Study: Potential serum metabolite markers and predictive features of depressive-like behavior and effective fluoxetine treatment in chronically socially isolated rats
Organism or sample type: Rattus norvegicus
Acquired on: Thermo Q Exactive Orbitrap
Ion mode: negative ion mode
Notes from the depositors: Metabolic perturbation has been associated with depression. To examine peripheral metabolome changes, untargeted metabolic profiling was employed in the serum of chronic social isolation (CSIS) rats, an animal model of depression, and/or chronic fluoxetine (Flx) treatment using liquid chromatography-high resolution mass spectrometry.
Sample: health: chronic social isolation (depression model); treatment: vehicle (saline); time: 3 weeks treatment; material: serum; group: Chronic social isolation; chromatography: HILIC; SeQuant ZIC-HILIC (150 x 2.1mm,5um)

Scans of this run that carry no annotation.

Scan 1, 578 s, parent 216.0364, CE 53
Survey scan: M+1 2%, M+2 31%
strong (>30%): 216.037 105.409 104.618 98.552 84.782 79.354 67.274 66.241 60.456 56.722 54.992
medium (5-30%): 68.403 52.365

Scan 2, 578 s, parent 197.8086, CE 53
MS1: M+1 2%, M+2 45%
strong (>30%): 197.809 162.840 160.843
weak (<5%): 127.209

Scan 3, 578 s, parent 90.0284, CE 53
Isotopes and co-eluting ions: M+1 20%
strong (>30%): 90.028
weak (<5%): 87.408 78.669 73.859 60.017

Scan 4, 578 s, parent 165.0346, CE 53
strong (>30%): 165.035 79.958
medium (5-30%): 106.982 80.966
weak (<5%): 124.009 111.468 94.982

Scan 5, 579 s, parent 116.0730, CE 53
strong (>30%): 116.073
medium (5-30%): 91.974 90.022 84.044

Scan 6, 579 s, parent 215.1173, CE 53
strong (>30%): 207.131 162.108 142.074 140.062 138.898 112.917 77.070 59.014

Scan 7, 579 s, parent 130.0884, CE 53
strong (>30%): 130.089
medium (5-30%): 90.789 89.351 75.679 71.518 68.930 53.189 50.141

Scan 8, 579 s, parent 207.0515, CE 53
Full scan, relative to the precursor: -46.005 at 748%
strong (>30%): 122.754 101.366 88.056

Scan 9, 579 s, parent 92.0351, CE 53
strong (>30%): 92.035
medium (5-30%): 88.952 72.497 67.870 65.169 53.315

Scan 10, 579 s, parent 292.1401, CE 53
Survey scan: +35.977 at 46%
strong (>30%): 130.089
medium (5-30%): 188.492 121.485 93.318 89.680 80.208 65.421 65.213 59.433

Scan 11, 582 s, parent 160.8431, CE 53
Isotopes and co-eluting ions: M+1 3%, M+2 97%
strong (>30%): 160.843
weak (<5%): 126.131 85.030 73.030 71.014 59.014 57.035

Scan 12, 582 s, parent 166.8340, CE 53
strong (>30%): 166.834 81.954
medium (5-30%): 149.503 146.777 144.262 117.491 115.536 104.657 100.704 62.254 59.850

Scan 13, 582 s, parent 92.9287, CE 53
strong (>30%): 92.929
medium (5-30%): 78.059 78.054 56.988

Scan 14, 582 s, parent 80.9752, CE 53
strong (>30%): 54.229

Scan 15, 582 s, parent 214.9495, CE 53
strong (>30%): 116.943 98.946 57.910

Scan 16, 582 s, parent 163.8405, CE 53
strong (>30%): 163.841 160.937
medium (5-30%): 72.009

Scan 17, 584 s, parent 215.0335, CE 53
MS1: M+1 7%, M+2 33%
strong (>30%): 215.033 175.845 146.073 87.887

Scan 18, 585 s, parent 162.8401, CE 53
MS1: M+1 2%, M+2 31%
strong (>30%): 162.840
weak (<5%): 136.182 91.975

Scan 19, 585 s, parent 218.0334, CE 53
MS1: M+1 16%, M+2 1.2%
strong (>30%): 193.231 186.122 178.181 63.086

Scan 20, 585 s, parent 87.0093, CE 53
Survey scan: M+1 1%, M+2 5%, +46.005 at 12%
strong (>30%): 87.009
medium (5-30%): 76.528 72.993 65.266 59.899 59.518 52.331

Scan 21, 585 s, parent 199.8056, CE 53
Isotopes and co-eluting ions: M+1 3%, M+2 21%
strong (>30%): 199.806 164.837 162.840
medium (5-30%): 149.848

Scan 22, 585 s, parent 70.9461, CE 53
strong (>30%): 71.014
medium (5-30%): 70.946

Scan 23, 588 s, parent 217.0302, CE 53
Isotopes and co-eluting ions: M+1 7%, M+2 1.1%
strong (>30%): 217.030 191.233 175.811 119.048 52.058

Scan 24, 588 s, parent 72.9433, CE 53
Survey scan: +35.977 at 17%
strong (>30%): 57.106 52.966

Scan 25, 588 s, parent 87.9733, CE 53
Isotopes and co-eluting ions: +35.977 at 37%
strong (>30%): 84.527 70.946 69.490 58.210 55.338

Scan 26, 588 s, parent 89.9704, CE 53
strong (>30%): 90.028

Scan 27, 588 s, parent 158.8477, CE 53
strong (>30%): 158.848
medium (5-30%): 91.975 84.363 65.877 55.249 54.454

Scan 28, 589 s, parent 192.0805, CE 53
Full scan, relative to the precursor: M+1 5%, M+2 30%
strong (>30%): 162.042 132.031 91.974 86.025

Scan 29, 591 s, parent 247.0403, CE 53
strong (>30%): 122.950 70.946 64.074 63.024

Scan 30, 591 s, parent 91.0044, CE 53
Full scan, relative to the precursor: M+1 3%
strong (>30%): 72.441 70.627 65.728

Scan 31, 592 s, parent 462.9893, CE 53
strong (>30%): 264.172 259.320 132.011 91.976 70.946 54.012 51.059

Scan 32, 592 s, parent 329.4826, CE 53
strong (>30%): 144.832 87.973 72.943 70.958 70.946 50.991

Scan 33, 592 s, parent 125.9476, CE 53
strong (>30%): 119.448 118.048 111.612 107.256 91.035 84.127 82.030 67.641

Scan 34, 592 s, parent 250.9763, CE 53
strong (>30%): 130.021 116.115 75.025 73.030 72.943 70.946 63.994

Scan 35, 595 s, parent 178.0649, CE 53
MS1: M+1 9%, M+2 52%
strong (>30%): 123.047 91.976 81.056 78.827 78.605 58.539 55.113 51.467

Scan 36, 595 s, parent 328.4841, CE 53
strong (>30%): 290.900 88.966 87.973 79.900 70.947 68.951

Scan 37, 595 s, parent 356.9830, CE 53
strong (>30%): 148.326 110.051 91.975 91.432 87.527 83.506 70.946 69.200 67.683

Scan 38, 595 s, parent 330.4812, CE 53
strong (>30%): 91.975 80.957 72.943 70.946 50.049

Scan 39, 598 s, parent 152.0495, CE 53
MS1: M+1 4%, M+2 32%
strong (>30%): 113.919 91.973 83.402 73.282 55.766

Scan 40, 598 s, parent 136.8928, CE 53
strong (>30%): 136.893 99.927 93.035

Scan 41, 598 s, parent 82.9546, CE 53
strong (>30%): 82.955
medium (5-30%): 66.959
weak (<5%): 60.939

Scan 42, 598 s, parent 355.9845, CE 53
strong (>30%): 239.267 77.070 72.943 60.037

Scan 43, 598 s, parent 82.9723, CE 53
strong (>30%): 78.933 66.959 66.072 53.049

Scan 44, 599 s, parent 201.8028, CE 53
strong (>30%): 201.803 164.838 107.018 87.996 79.067

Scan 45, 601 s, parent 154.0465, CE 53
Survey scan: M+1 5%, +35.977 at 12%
strong (>30%): 142.044 98.894 72.890 70.920

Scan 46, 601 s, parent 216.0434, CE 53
strong (>30%): 177.442 150.963 135.372 96.223 87.314 85.268 74.799 67.271 63.863 51.926 51.191

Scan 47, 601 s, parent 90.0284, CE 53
strong (>30%): 90.028
medium (5-30%): 61.604 60.305 59.820 53.994 53.205 51.647 50.388

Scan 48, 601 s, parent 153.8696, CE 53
strong (>30%): 97.936 88.523 83.974 74.515 68.296 64.705 54.455

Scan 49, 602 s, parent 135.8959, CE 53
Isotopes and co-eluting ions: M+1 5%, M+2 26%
strong (>30%): 135.896 100.927 91.973 76.012 75.009
medium (5-30%): 52.930

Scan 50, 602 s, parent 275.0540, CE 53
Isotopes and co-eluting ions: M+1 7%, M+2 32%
strong (>30%): 240.877 89.025 78.100 59.014

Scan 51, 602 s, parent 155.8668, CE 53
strong (>30%): 135.912 109.949 109.024 107.921 105.056

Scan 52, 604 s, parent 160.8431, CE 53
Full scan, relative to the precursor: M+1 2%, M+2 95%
strong (>30%): 160.843

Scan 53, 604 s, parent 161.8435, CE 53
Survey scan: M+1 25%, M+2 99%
strong (>30%): 161.844
medium (5-30%): 101.975 91.974 60.918

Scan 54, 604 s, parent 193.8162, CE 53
strong (>30%): 70.946
medium (5-30%): 193.817 158.848 148.105 87.973

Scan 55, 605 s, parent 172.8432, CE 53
strong (>30%): 137.835 59.068

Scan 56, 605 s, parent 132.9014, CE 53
strong (>30%): 132.902 121.131 115.005 97.932 92.888 86.899 71.014

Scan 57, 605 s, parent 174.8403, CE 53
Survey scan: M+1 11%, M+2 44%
strong (>30%): 148.924 126.186 79.676 65.062 52.732

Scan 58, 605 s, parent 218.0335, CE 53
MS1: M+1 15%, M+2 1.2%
strong (>30%): 91.975 73.940

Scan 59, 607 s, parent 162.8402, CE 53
strong (>30%): 162.840
weak (<5%): 126.108 124.467 99.654 96.379 86.346 85.042 83.400 66.259 61.107 58.132

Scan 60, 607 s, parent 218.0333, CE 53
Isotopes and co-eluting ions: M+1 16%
strong (>30%): 218.034 207.769 91.974 54.033
